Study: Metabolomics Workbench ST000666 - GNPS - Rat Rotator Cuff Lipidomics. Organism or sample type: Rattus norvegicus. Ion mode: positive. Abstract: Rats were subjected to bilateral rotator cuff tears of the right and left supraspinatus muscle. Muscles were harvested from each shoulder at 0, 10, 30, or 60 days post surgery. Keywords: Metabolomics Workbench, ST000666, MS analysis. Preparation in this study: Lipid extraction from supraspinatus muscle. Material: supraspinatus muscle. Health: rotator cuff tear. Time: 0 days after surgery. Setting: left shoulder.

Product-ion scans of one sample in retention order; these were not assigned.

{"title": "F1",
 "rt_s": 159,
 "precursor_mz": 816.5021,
 "mz": [184.0740, 622.4093, 659.2889, 700.4558],
 "int": [25, 4, 7, 100]}

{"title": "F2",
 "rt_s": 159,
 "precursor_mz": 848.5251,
 "mz": [184.0736, 826.5274, 830.5468, 844.5350],
 "int": [23, 12, 12, 100]}

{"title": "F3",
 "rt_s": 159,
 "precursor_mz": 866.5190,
 "mz": [184.0733, 807.4389, 830.5405, 844.5316, 848.4633, 848.5552, 866.5193],
 "int": [13, 6, 7, 22, 4, 82, 100]}

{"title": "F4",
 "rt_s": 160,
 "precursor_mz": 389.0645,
 "mz": [116.9687, 195.0359, 282.2801, 336.3238, 371.0545, 389.0654],
 "int": [10, 100, 14, 6, 16, 4]}

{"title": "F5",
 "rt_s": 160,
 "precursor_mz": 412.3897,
 "mz": [59.0635, 195.0358, 282.2802, 336.3251, 371.0549, 389.0641, 412.3905],
 "int": [61, 100, 8, 4, 22, 4, 45]}

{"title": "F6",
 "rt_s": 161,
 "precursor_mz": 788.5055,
 "mz": [184.0732, 337.0246, 393.0891, 525.1793, 581.2449, 637.3068, 654.3316, 770.5089, 788.5090],
 "int": [14, 5, 5, 18, 60, 100, 15, 7, 96]}

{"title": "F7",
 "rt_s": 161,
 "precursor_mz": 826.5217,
 "mz": [184.0735, 525.1798, 581.2428, 637.3059, 654.3600, 770.4881, 788.5070, 808.4947, 826.5158],
 "int": [14, 3, 10, 21, 2, 3, 53, 9, 100]}

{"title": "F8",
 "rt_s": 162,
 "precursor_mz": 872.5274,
 "mz": [184.0733, 836.5375, 852.5367, 854.5557, 870.5480],
 "int": [22, 4, 27, 16, 100]}

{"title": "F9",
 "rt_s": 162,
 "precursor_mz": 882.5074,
 "mz": [184.0740, 823.4390, 852.5365, 854.5516, 870.5460, 872.5604, 882.5162],
 "int": [11, 5, 5, 9, 23, 85, 100]}

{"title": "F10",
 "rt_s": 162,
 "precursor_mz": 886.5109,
 "mz": [184.0733, 668.3926, 682.4092, 699.4445, 823.4406, 828.5389, 850.5236, 854.5476, 864.5043, 868.5258, 870.5505, 872.5578, 882.5196],
 "int": [27, 5, 4, 6, 10, 35, 35, 5, 5, 29, 9, 47, 100]}

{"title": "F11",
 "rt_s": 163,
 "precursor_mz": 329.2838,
 "mz": [147.1161, 149.1312, 175.1464, 195.0354, 237.0830, 255.2092, 271.2419, 277.2867, 295.1787, 295.3009, 311.2757, 329.2868],
 "int": [7, 5, 5, 100, 67, 4, 8, 7, 9, 13, 9, 20]}

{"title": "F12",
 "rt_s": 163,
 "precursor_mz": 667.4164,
 "mz": [184.0728, 664.4198],
 "int": [45, 100]}

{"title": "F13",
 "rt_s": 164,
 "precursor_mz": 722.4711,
 "mz": [184.0728, 664.4180, 674.4415, 712.4556],
 "int": [28, 40, 25, 100]}

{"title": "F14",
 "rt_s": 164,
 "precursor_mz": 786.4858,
 "mz": [184.0725, 645.4661, 664.4172, 674.4424, 712.4537, 722.4529, 768.4719, 786.4955],
 "int": [33, 5, 91, 21, 95, 47, 9, 100]}

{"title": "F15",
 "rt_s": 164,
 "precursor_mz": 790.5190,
 "mz": [184.0730, 645.4750, 664.4225, 674.4354, 712.4546, 722.4597, 732.4824, 754.5193, 768.4355, 768.4911, 772.5187, 786.4928, 786.5877, 790.5127],
 "int": [22, 3, 17, 7, 19, 7, 2, 2, 2, 3, 13, 54, 4, 100]}

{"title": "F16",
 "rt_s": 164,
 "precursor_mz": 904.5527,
 "mz": [184.0729, 646.4081, 660.4246, 824.5142, 842.5188, 846.5497, 860.5305, 886.5405, 904.5549],
 "int": [23, 16, 6, 7, 11, 17, 89, 5, 100]}

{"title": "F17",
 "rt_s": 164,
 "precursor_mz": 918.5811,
 "mz": [184.0726, 646.4066, 744.4465, 824.5057, 842.5173, 846.5497, 860.5320, 886.5468, 900.5423, 904.5555],
 "int": [17, 8, 5, 6, 7, 23, 87, 5, 5, 100]}

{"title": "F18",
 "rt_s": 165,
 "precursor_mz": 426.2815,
 "mz": [184.0729, 195.0369, 268.9493, 271.2441, 305.2963, 310.9944, 323.3049, 329.0053, 329.2895, 347.2264, 347.2463, 347.2932, 355.0686, 371.0555],
 "int": [100, 89, 8, 7, 73, 9, 44, 26, 13, 9, 7, 10, 5, 76]}

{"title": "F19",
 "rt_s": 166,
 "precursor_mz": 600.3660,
 "mz": [184.0728, 195.0364, 237.1124, 305.2962, 323.3058, 341.3031, 364.2643, 371.0546, 392.2916, 426.3576, 433.3335, 520.3726, 538.3890, 600.3674],
 "int": [35, 7, 18, 11, 10, 11, 15, 13, 7, 8, 12, 11, 91, 100]}

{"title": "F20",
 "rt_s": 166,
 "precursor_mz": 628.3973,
 "mz": [184.0724, 237.1131, 265.1431, 341.3081, 360.1205, 364.2678, 371.0544, 433.3370, 487.3752, 520.3748, 538.3860, 600.3691, 600.4081, 628.3889],
 "int": [6, 13, 7, 6, 4, 11, 5, 4, 4, 5, 42, 64, 5, 100]}

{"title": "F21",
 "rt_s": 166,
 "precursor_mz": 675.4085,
 "mz": [184.0734, 185.0763, 648.4230, 650.4395],
 "int": [63, 6, 14, 100]}

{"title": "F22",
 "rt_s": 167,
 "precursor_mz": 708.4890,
 "mz": [184.0732, 650.4382, 675.4451],
 "int": [24, 45, 100]}

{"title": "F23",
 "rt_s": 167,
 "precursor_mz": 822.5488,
 "mz": [184.0735, 650.4395, 662.4016, 675.4418, 704.4531, 708.4371, 786.5095, 804.5282, 822.5369],
 "int": [17, 18, 4, 24, 1, 10, 1, 4, 100]}

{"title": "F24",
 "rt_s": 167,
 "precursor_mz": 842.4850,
 "mz": [184.0735, 650.4374, 662.4055, 675.4470, 804.5323, 806.5073, 822.4628, 822.5397, 824.5137],
 "int": [41, 8, 6, 10, 4, 4, 5, 100, 26]}

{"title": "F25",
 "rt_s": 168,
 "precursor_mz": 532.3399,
 "mz": [110.0601, 184.0734, 190.0247, 217.0194, 240.1026, 264.0630, 265.2545, 339.2923, 357.3015, 508.3778, 532.3406],
 "int": [8, 9, 4, 8, 5, 32, 11, 9, 9, 100, 58]}

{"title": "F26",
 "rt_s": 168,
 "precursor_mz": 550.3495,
 "mz": [85.0315, 159.0645, 184.0722, 190.0245, 240.1059, 247.2452, 264.0661, 294.3138, 339.2905, 392.2930, 409.3326, 508.3778, 532.3422, 550.3490],
 "int": [3, 42, 8, 6, 4, 4, 30, 8, 7, 49, 6, 61, 59, 100]}

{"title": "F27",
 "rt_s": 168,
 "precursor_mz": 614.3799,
 "mz": [184.0741, 251.1299, 341.3056, 364.2626, 392.2924, 435.3450, 464.3161, 473.3698, 482.3268, 508.3727, 532.3491, 550.3509, 594.3759, 614.3813],
 "int": [11, 8, 100, 6, 13, 6, 5, 4, 10, 10, 12, 19, 89, 53]}

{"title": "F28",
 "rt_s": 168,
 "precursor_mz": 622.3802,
 "mz": [184.0736, 341.3057, 481.3534, 594.3768, 614.3817],
 "int": [100, 11, 97, 14, 14]}

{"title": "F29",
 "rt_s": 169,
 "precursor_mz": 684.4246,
 "mz": [184.0720, 481.3518, 517.3898, 622.4065, 626.3829, 640.4003, 658.4166, 666.4122, 684.4334],
 "int": [14, 29, 5, 100, 5, 8, 39, 5, 42]}

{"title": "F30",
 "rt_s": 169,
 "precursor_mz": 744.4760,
 "mz": [184.0733, 608.3914, 622.4055, 658.4102, 684.4297, 686.4407, 726.4696, 744.4811],
 "int": [31, 27, 20, 4, 12, 6, 100, 67]}

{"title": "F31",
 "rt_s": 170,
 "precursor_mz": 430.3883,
 "mz": [57.0729, 142.0438, 184.0732, 311.2961, 313.2681, 430.3892],
 "int": [6, 5, 45, 100, 6, 98]}

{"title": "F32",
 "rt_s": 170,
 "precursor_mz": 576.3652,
 "mz": [155.0111, 184.0733, 185.0825, 307.3040, 308.0898, 311.2953, 392.2866, 423.3505, 430.2383, 430.3018, 430.3484, 430.3906, 435.3384, 576.3660],
 "int": [3, 8, 4, 2, 7, 34, 6, 4, 2, 3, 3, 31, 3, 100]}

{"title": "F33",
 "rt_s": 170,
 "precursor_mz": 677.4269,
 "mz": [184.0725, 185.0771, 308.0881, 311.2955, 392.3002, 430.3861, 536.3985, 576.3647, 617.1793],
 "int": [29, 11, 14, 22, 8, 21, 6, 100, 9]}

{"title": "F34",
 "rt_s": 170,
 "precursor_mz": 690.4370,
 "mz": [184.0734, 185.0759, 308.0935, 430.3901, 491.3745, 507.3678, 549.4163, 576.3670, 617.1721, 631.3622, 632.3910, 676.4476, 677.4515, 690.4398],
 "int": [21, 3, 3, 3, 5, 3, 7, 20, 3, 3, 14, 3, 47, 100]}

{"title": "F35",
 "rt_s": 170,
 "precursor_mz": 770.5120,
 "mz": [184.0735, 491.3698, 507.3670, 549.4168, 576.3651, 631.3598, 632.3958, 677.4573, 690.4343, 712.4536, 752.4388],
 "int": [25, 8, 5, 8, 14, 5, 10, 23, 100, 30, 4]}

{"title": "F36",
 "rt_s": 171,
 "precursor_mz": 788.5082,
 "mz": [184.0730, 576.3679, 677.4576, 690.4370, 700.4201, 712.4528, 728.4669, 730.4650, 752.4481, 770.5025, 788.5115],
 "int": [16, 1, 2, 11, 2, 9, 2, 2, 1, 30, 100]}

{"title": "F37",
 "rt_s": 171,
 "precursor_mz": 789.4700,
 "mz": [184.0733, 185.0757, 677.4493, 690.4401, 700.4203, 712.4532, 728.4704, 729.4559, 730.4662, 731.4766, 770.4975, 771.5158, 786.0191],
 "int": [79, 7, 4, 13, 12, 15, 11, 7, 12, 6, 100, 40, 5]}

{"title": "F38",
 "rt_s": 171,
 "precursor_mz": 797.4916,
 "mz": [184.0728, 701.4152, 770.5037, 771.5100, 788.5037, 789.5136],
 "int": [15, 5, 13, 13, 66, 100]}

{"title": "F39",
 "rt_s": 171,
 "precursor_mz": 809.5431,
 "mz": [184.0728, 594.3723, 770.4808, 770.5165, 771.5038, 779.5072, 788.5084, 789.5108, 791.5280, 797.4637, 797.5174, 809.5372],
 "int": [18, 4, 3, 5, 10, 5, 36, 79, 9, 5, 35, 100]}

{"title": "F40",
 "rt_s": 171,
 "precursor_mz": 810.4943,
 "mz": [184.0733, 616.1755, 669.4709, 751.4594, 770.5007, 779.5075, 788.5101, 789.5081, 791.5306, 792.4773, 792.5131, 797.4678, 797.5111, 810.5045],
 "int": [10, 14, 3, 1, 2, 2, 8, 14, 4, 4, 6, 2, 6, 100]}

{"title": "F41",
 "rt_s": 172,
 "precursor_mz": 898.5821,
 "mz": [184.0731, 810.5099, 828.5363, 840.5345, 850.5223, 868.5377, 880.5618, 886.5426],
 "int": [16, 10, 9, 5, 8, 8, 10, 100]}

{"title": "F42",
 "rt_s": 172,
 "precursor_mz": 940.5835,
 "mz": [184.0729, 840.5210, 880.5105, 880.5639, 886.5410, 898.5510, 940.5726],
 "int": [8, 4, 4, 6, 17, 91, 100]}

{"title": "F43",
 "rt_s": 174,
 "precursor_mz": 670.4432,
 "mz": [184.0729, 341.3071, 491.3729, 529.3881, 608.3947, 614.3827, 627.2952, 632.3909, 652.3988],
 "int": [21, 6, 82, 23, 5, 7, 9, 100, 10]}

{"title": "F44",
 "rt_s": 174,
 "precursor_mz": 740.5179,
 "mz": [184.0733, 622.4088, 670.4210],
 "int": [15, 100, 16]}

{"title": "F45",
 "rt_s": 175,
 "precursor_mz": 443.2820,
 "mz": [142.0280, 176.0672, 184.0717, 185.0755, 195.0360, 226.0835, 404.2541, 423.3120],
 "int": [5, 10, 100, 5, 5, 6, 8, 18]}

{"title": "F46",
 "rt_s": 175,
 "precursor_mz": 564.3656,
 "mz": [294.3151, 312.3256, 392.2933, 448.3226, 466.3292, 504.2766, 564.3651],
 "int": [44, 18, 6, 15, 100, 4, 10]}

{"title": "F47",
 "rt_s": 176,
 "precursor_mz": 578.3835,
 "mz": [184.0725, 294.3139, 312.3231, 392.2921, 448.3199, 461.2413, 466.3286, 504.2797, 564.3652, 578.3764],
 "int": [6, 30, 15, 14, 14, 6, 100, 10, 18, 19]}

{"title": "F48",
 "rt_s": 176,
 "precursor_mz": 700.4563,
 "mz": [184.0727, 466.3303, 692.4496, 700.4540],
 "int": [38, 5, 81, 100]}

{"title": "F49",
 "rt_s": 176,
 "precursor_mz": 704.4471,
 "mz": [184.0727, 466.3279, 645.3773, 646.4058, 692.4485, 700.4547, 704.4487],
 "int": [35, 5, 6, 5, 50, 100, 84]}

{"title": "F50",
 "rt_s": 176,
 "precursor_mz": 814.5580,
 "mz": [184.0726, 674.4387, 700.4581, 704.4468, 732.4765, 756.4727, 768.4946, 778.4954, 786.5095, 786.5974, 796.5405, 814.5486],
 "int": [18, 2, 4, 4, 6, 2, 3, 1, 29, 2, 18, 100]}

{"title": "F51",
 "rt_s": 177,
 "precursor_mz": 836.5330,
 "mz": [184.0726, 812.5421, 818.5302, 830.5518, 836.5345],
 "int": [19, 19, 6, 100, 67]}

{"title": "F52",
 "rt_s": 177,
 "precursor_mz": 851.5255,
 "mz": [184.0726, 668.4580, 792.4550, 820.5496, 830.5536, 833.5424, 836.5325, 838.4799, 838.5571, 851.5294],
 "int": [15, 3, 6, 15, 10, 10, 20, 6, 78, 100]}

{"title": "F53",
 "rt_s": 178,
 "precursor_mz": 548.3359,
 "mz": [110.0611, 184.0773, 195.0354, 268.9521, 282.0747, 285.2881, 310.9927, 329.0093, 341.3048, 353.0396, 355.0708, 371.0553, 548.3352],
 "int": [3, 1, 24, 3, 4, 2, 2, 4, 33, 2, 2, 21, 100]}

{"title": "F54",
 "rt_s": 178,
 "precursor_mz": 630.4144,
 "mz": [195.0362, 267.1593, 341.3069, 364.2601, 371.0568, 548.3363, 630.4085],
 "int": [10, 8, 40, 6, 11, 100, 38]}

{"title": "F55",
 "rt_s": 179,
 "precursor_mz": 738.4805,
 "mz": [184.0727, 660.4247, 688.4576, 728.4794, 738.4732],
 "int": [29, 22, 25, 64, 100]}

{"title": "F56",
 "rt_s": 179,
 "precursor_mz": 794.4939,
 "mz": [184.0729, 431.2469, 653.4786, 660.4244, 688.4537, 728.4791, 735.4243, 738.4723, 776.4803, 794.4984],
 "int": [13, 3, 3, 11, 3, 11, 2, 51, 9, 100]}

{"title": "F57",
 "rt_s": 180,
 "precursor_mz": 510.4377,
 "mz": [104.1111, 117.0929, 133.0885, 177.1120, 184.0731, 283.1743, 299.2987, 493.4064, 510.4419],
 "int": [5, 5, 5, 16, 34, 18, 8, 100, 45]}

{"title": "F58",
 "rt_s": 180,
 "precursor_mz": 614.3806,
 "mz": [176.1072, 223.0646, 341.3063, 355.0704, 371.1028, 395.3179, 447.3497, 493.4106, 510.3532, 510.4413, 537.4368, 554.4611, 571.3075, 614.3801],
 "int": [4, 4, 10, 9, 11, 6, 7, 7, 5, 6, 5, 9, 4, 100]}

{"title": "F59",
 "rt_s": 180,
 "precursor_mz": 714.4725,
 "mz": [184.0729, 341.3056, 371.1015, 395.3159, 447.3491, 510.3605, 510.4422, 554.4564, 571.3110, 573.4108, 614.3806, 696.4295, 714.4672],
 "int": [20, 6, 4, 5, 5, 3, 3, 3, 3, 4, 60, 3, 100]}

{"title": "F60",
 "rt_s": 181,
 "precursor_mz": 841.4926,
 "mz": [184.0732, 792.5224, 810.5286, 828.5377],
 "int": [24, 5, 18, 100]}

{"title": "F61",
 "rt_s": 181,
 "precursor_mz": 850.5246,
 "mz": [184.0730, 667.4534, 758.4637, 791.4495, 810.5259, 828.5361, 846.5494, 850.5237],
 "int": [18, 6, 5, 12, 4, 15, 84, 100]}

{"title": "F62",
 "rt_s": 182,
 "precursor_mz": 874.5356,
 "mz": [184.0729, 669.4703, 691.4559, 793.4600, 815.4489, 816.5374, 834.5299, 838.5294, 852.5381, 856.5656],
 "int": [21, 8, 5, 12, 10, 6, 5, 7, 100, 25]}

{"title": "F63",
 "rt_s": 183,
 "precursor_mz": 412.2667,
 "mz": [184.0728, 217.0168, 218.0205, 230.1195, 275.2569, 286.1813, 313.2716, 328.1925, 346.2007, 367.2837, 377.3403, 395.2896, 402.2298],
 "int": [100, 21, 23, 6, 38, 9, 8, 11, 4, 14, 4, 9, 12]}

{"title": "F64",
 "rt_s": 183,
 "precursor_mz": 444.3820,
 "mz": [59.0633, 184.0733, 217.0161, 218.0211, 275.2583, 286.1818, 311.2931, 313.2701, 328.1923, 367.2809, 395.3006, 402.2270, 412.3150, 444.3772],
 "int": [30, 100, 6, 6, 22, 6, 7, 6, 10, 6, 5, 8, 10, 41]}

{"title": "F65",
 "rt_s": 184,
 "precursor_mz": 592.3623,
 "mz": [184.0726, 201.0754, 294.3156, 307.2985, 392.2928, 451.3405, 574.3511, 592.3613],
 "int": [4, 22, 7, 2, 48, 6, 2, 100]}

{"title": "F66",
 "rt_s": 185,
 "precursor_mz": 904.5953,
 "mz": [184.0731, 672.4258, 690.4329, 758.4599, 828.5410, 830.5547, 846.5494, 852.5428, 868.5347, 870.5529, 886.5440, 888.5605],
 "int": [43, 4, 9, 5, 8, 13, 100, 6, 9, 9, 27, 84]}

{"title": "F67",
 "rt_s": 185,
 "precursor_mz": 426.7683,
 "mz": [184.0728, 185.0747, 313.2763, 332.2251, 351.1845, 406.2536, 414.2784],
 "int": [100, 7, 11, 7, 7, 6, 5]}

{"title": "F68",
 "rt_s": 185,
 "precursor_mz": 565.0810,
 "mz": [184.0736, 195.0356, 268.9507, 329.0068, 371.0542, 414.2794, 565.0833],
 "int": [9, 31, 4, 14, 100, 4, 11]}

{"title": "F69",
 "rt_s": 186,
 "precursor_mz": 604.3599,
 "mz": [195.0350, 329.0074, 371.0544, 414.2811, 463.3408, 565.0747, 604.3646],
 "int": [13, 7, 59, 6, 100, 5, 80]}

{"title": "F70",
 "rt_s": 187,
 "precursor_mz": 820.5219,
 "mz": [184.0727, 661.4822, 679.4919, 761.4388, 784.4964, 794.5196, 802.5022, 812.5386, 820.5217],
 "int": [10, 13, 4, 3, 2, 5, 14, 44, 100]}

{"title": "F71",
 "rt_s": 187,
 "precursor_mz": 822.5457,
 "mz": [184.0728, 594.3780, 640.3832, 661.4846, 663.4958, 679.4890, 704.4486, 761.4312, 802.5063, 804.5203, 812.5294, 820.5209],
 "int": [37, 11, 5, 15, 8, 4, 5, 4, 15, 21, 6, 100]}

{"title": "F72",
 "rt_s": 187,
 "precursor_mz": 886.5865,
 "mz": [184.0730, 810.5294, 822.5226, 828.5390, 868.5306],
 "int": [22, 5, 38, 100, 17]}

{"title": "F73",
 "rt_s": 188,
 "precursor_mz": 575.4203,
 "mz": [59.0637, 253.2560, 271.2634, 283.2633, 327.2883, 345.3009, 387.3097, 517.3654, 575.4229],
 "int": [13, 23, 5, 11, 100, 15, 11, 6, 45]}

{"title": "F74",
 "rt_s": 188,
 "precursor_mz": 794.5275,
 "mz": [184.0726, 678.4680, 690.4708, 738.5072, 756.5162, 774.5280, 776.4816, 794.5235],
 "int": [25, 11, 12, 7, 37, 84, 4, 100]}

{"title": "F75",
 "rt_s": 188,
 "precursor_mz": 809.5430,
 "mz": [184.0727, 690.4699, 756.5193, 774.5281, 776.4894, 791.5319, 794.5168, 809.5419],
 "int": [21, 4, 13, 28, 5, 9, 84, 100]}

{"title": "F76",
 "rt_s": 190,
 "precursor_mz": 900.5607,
 "mz": [184.0726, 836.5443, 842.5197, 854.5520, 882.5342],
 "int": [15, 13, 7, 100, 4]}

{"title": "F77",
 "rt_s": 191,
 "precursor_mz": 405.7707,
 "mz": [327.2908, 345.3007, 367.2830],
 "int": [27, 11, 100]}

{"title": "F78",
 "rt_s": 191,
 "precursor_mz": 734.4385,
 "mz": [184.0727, 327.2911, 341.2342, 345.3009, 367.2822, 405.3582, 593.4155, 616.1763, 627.4867, 674.2261, 674.3973, 676.3907, 676.4651, 716.4316],
 "int": [40, 29, 10, 8, 100, 7, 11, 16, 4, 7, 5, 9, 4, 20]}

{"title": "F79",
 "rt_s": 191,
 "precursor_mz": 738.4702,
 "mz": [184.0736, 367.2825, 593.4230, 597.4503, 616.1721, 676.4478, 680.4751, 716.4224, 716.4486, 720.4230, 734.3898, 734.4518, 734.5716, 738.4698],
 "int": [15, 9, 4, 3, 2, 2, 2, 3, 4, 4, 3, 51, 2, 100]}

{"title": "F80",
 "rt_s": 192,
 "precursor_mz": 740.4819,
 "mz": [184.0735, 722.4372, 734.4522, 738.4663, 740.4734],
 "int": [18, 4, 14, 73, 100]}

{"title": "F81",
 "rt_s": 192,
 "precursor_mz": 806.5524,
 "mz": [184.0737, 646.4092, 660.4279, 680.4534, 734.4544, 738.4681, 740.4778, 788.5347, 806.5498],
 "int": [15, 3, 1, 1, 1, 2, 10, 3, 100]}

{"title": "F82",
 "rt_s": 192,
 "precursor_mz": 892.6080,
 "mz": [184.0736, 646.4104, 788.5300, 806.4841, 806.5530, 833.4578, 834.5326, 856.5679, 874.5736],
 "int": [24, 5, 4, 7, 100, 10, 10, 4, 20]}

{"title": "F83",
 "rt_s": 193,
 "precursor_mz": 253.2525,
 "mz": [59.0639, 116.9687, 195.0362],
 "int": [44, 37, 100]}

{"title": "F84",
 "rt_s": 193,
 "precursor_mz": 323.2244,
 "mz": [195.0361, 253.0864, 253.1026, 271.2515, 271.2633, 271.2758, 305.2620, 305.2951, 323.2265],
 "int": [98, 7, 7, 5, 9, 6, 6, 62, 100]}

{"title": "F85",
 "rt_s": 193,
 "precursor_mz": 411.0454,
 "mz": [195.0371, 217.0176, 305.2975, 323.2271, 323.3056, 341.2353, 411.0463],
 "int": [7, 100, 18, 13, 13, 24, 12]}

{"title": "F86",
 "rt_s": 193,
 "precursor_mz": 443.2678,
 "mz": [184.0732, 217.0180, 305.2947, 309.2103, 323.2260, 323.3087, 327.2217, 341.2363, 383.2470, 411.0492, 411.3130, 443.2673],
 "int": [11, 100, 12, 39, 19, 9, 28, 24, 9, 18, 4, 64]}

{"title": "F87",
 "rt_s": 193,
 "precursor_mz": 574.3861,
 "mz": [184.0718, 217.0182, 306.1090, 309.2098, 323.2289, 323.3087, 327.2211, 341.2355, 345.2314, 383.2464, 411.0446, 443.2681, 478.3249, 574.3837],
 "int": [10, 42, 15, 41, 16, 7, 96, 41, 11, 17, 15, 100, 7, 33]}

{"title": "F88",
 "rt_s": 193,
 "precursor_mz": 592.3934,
 "mz": [184.0730, 201.1126, 217.0187, 306.1135, 309.2080, 323.2261, 327.2212, 341.2402, 383.2596, 392.2927, 443.2692, 532.3394, 574.3844, 592.4002],
 "int": [12, 32, 24, 17, 15, 12, 58, 23, 18, 34, 67, 13, 42, 100]}

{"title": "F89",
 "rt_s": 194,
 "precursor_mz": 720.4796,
 "mz": [184.0732, 201.1106, 217.0182, 294.3217, 306.1124, 327.2208, 392.2937, 443.2690, 451.3816, 532.3392, 574.3951, 592.3974, 642.4069, 720.4783],
 "int": [32, 14, 7, 6, 6, 18, 23, 18, 6, 9, 18, 56, 6, 100]}

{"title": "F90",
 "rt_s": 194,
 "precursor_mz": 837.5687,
 "mz": [184.0738, 810.5305, 828.5408],
 "int": [36, 7, 100]}

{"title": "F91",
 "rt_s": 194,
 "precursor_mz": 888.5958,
 "mz": [184.0735, 784.4771, 814.5616, 830.5529, 837.5472, 852.5416, 854.5560, 870.5547, 872.5677],
 "int": [27, 5, 10, 41, 5, 13, 9, 14, 100]}
